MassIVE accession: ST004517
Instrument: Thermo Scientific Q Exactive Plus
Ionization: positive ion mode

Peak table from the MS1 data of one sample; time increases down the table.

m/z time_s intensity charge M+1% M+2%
533.3239 663 6.5e5 - - -
543.1379 663 6.4e5 - - -
546.5437 663 6.4e5 - - -
540.1344 663 6.3e5 - - -
442.3153 663 6.3e5 - - -
664.6607 663 5.8e5 2 56 -
543.5396 663 5.6e5 - - -
664.9117 663 4.9e5 - - -
693.7603 663 4.7e5 3 103 -
678.9221 663 4.6e5 - - -
547.1459 663 4.4e5 - - -
520.8230 663 4.3e5 - - -
543.9396 664 9.9e5 - - -
466.1961 664 6.9e5 - - -
244.1903 664 6.1e5 - - -
558.9552 665 2.9e6 - - -
558.7543 665 2.8e6 - - -
559.1557 665 2.7e6 - - -
555.5498 665 2.0e6 - - -
545.3336 665 1.9e6 - - -
559.3563 665 1.9e6 - - -
536.0861 665 1.7e6 - - -
535.8352 665 1.6e6 - - -
498.9616 665 1.5e6 3 96 -
552.1439 665 1.5e6 - - -
548.7388 665 1.4e6 - - -
541.9282 665 1.4e6 - - -
694.1854 665 1.3e6 2 55 -
545.1327 665 1.3e6 - - -
548.9394 665 1.3e6 - - -
551.9433 665 1.2e6 - - -
544.1405 665 1.1e6 - - -
544.3414 665 1.1e6 - - -
555.3484 665 1.1e6 - - -
545.5340 665 1.1e6 - - -
555.7512 665 1.1e6 - - -
90.8390 665 1.0e6 - - -
389.2675 665 9.9e5 1 30 -
548.5381 665 9.5e5 1 54 -
552.3451 665 9.2e5 - - -
693.9339 665 9.1e5 2 101 -
542.1290 665 8.8e5 - - -
531.8296 665 8.7e5 - - -
542.3301 665 8.7e5 2 50 -
702.3889 665 7.8e5 2 62 -
519.0597 665 7.7e5 - - -
541.7276 665 7.7e5 - - -
448.3047 665 7.6e5 - - -
544.5415 665 7.4e5 - - -
675.4168 665 7.3e5 2 117 -
657.1489 665 7.3e5 - - -
537.3293 665 6.9e5 - - -
540.7351 665 6.3e5 - - -
555.9515 665 6.2e5 - - -
677.1585 665 6.2e5 - - -
549.1400 665 6.0e5 - - -
481.9353 665 5.8e5 3 72 -
545.9343 665 5.7e5 - - -
226.1798 665 5.5e5 - - -
681.1634 665 5.2e5 - - -
531.5796 665 5.1e5 - - -
527.1146 665 4.9e5 - - -
518.8090 665 4.8e5 - - -
530.7201 665 4.8e5 1 53 -
666.9041 665 4.8e5 - - -
689.9275 665 4.6e5 - - -
685.4210 665 4.5e5 - - -
530.5197 665 4.4e5 - - -
839.5620 666 3.7e6 1 51 17
739.4252 666 3.7e6 2 62 -
589.3007 666 3.1e6 1 43 -
90.8398 666 2.6e6 - - -
567.5598 666 2.5e6 - - -
564.3554 666 2.1e6 - - -
567.9608 666 1.9e6 - - -
118.0860 666 1.8e6 - - -
371.2572 666 1.6e6 1 26 65
564.1547 666 1.6e6 - - -
530.3568 666 1.6e6 - - -
705.4427 666 1.4e6 - - -
550.9341 666 1.3e6 - - -
560.9494 666 1.3e6 - - -
561.1502 666 1.3e6 - - -
553.9384 666 1.3e6 - - -
105.0694 666 1.1e6 - - -
552.7451 666 1.1e6 - - -
730.9119 666 9.8e5 2 83 -
553.3474 666 9.4e5 - - -
454.9354 666 9.0e5 3 74 -
560.7491 666 8.9e5 - - -
675.6672 666 8.7e5 2 56 -
557.9455 666 7.9e5 - - -
564.7574 666 7.9e5 - - -
118.0648 666 7.9e5 - - -
681.4158 666 7.8e5 - - -
708.4360 666 7.1e5 3 112 -
683.7441 666 7.0e5 3 78 -
561.3510 666 7.0e5 - - -
688.4168 666 6.8e5 - - -
454.3518 666 6.6e5 - - -
493.2859 666 6.4e5 3 75 -
549.3384 666 6.4e5 - - -
636.3494 666 6.2e5 2 86 -
535.9189 666 6.1e5 - - -
487.6103 666 6.1e5 3 83 -
145.1007 666 5.8e5 - - -
722.3991 666 5.8e5 2 131 -
871.4985 666 5.6e5 1 74 -
512.3113 666 4.9e5 - - -
523.3162 666 4.8e5 - - -
131.0851 666 4.6e5 - - -
517.8186 666 4.5e5 - - -
90.9525 667 3.5e6 - - -
468.3307 667 3.0e6 1 33 -
424.3047 667 2.9e6 - - -
567.7604 667 2.9e6 - - -
554.1391 667 2.3e6 1 17 -
337.2517 667 1.9e6 1 34 -
564.5558 667 1.7e6 - - -
546.8414 667 1.6e6 2 64 -
557.5446 667 1.5e6 - - -
673.3862 667 1.4e6 2 57 -
550.7335 667 1.4e6 - - -
90.9509 667 1.4e6 - - -
550.5328 667 1.4e6 1 39 -
452.3360 667 1.4e6 1 35 -
815.5651 667 1.3e6 - - -
554.3395 667 1.3e6 - - -
557.3442 667 1.2e6 - - -
91.0540 667 1.2e6 - - -
705.1917 667 1.2e6 - - -
241.1946 667 1.1e6 - - -
781.5591 667 1.1e6 - - -
553.1466 667 1.1e6 - - -
686.6733 667 1.0e6 - - -
704.9413 667 9.5e5 - - -
554.5403 667 9.5e5 - - -
119.0851 667 9.0e5 - - -
568.1618 667 9.0e5 - - -
557.7450 667 8.6e5 - - -
686.4237 667 7.8e5 2 82 -
700.9343 667 7.6e5 - - -
664.8723 667 7.3e5 - - -
542.5296 667 7.3e5 - - -
658.3625 667 7.0e5 2 66 -
313.2153 667 6.5e5 - - -
538.3286 667 6.5e5 - - -
449.2602 667 6.4e5 - - -
536.1197 667 5.3e5 - - -
467.2558 667 5.0e5 - - -
159.1163 667 4.8e5 - - -
542.7301 667 4.7e5 - - -
551.1346 667 4.7e5 - - -
115.0539 667 4.6e5 - - -
408.3103 667 4.3e5 - - -
534.5737 667 4.3e5 - - -
576.5654 667 4.2e6 - - -
576.7659 667 3.2e6 - - -
576.3647 667 2.3e6 - - -
761.4378 667 2.1e6 2 85 -
573.1604 667 1.9e6 - - -
562.9440 667 1.9e6 - - -
290.2683 667 1.6e6 - - -
573.3612 667 1.6e6 - - -
547.0923 667 1.5e6 - - -
552.9455 667 1.5e6 - - -
559.3382 667 1.4e6 - - -
569.7549 667 1.4e6 - - -
576.9669 667 1.4e6 - - -
563.1453 667 1.3e6 - - -
716.1974 667 1.2e6 - - -
566.3496 667 1.2e6 1 30 85
562.7431 667 1.0e6 - - -
559.9405 667 9.4e5 - - -
431.2755 667 9.3e5 1 26 -
561.9522 667 9.0e5 - - -
561.5507 667 9.0e5 - - -
566.5502 667 8.8e5 - - -
715.9465 667 8.6e5 2 99 -
572.9590 667 8.4e5 - - -
507.9612 667 8.1e5 3 90 -
566.1482 667 7.8e5 - - -
559.7397 667 7.7e5 - - -
502.2853 667 7.6e5 3 84 -
573.5613 667 6.7e5 - - -
752.9252 667 6.7e5 - - -
697.4281 667 6.3e5 - - -
496.6105 667 6.3e5 3 59 -
703.4278 667 5.8e5 - - -
551.3357 667 5.7e5 - - -
712.1927 667 5.4e5 - - -
538.5788 667 5.4e5 - - -
699.4215 667 5.2e5 - - -
539.3284 667 5.1e5 - - -
498.3411 667 4.4e5 - - -
546.1353 667 4.3e5 - - -
513.6367 668 2.6e6 3 77 -
561.7511 668 1.3e6 - - -
569.9555 668 1.2e6 1 44 85
570.3553 668 1.1e6 - - -
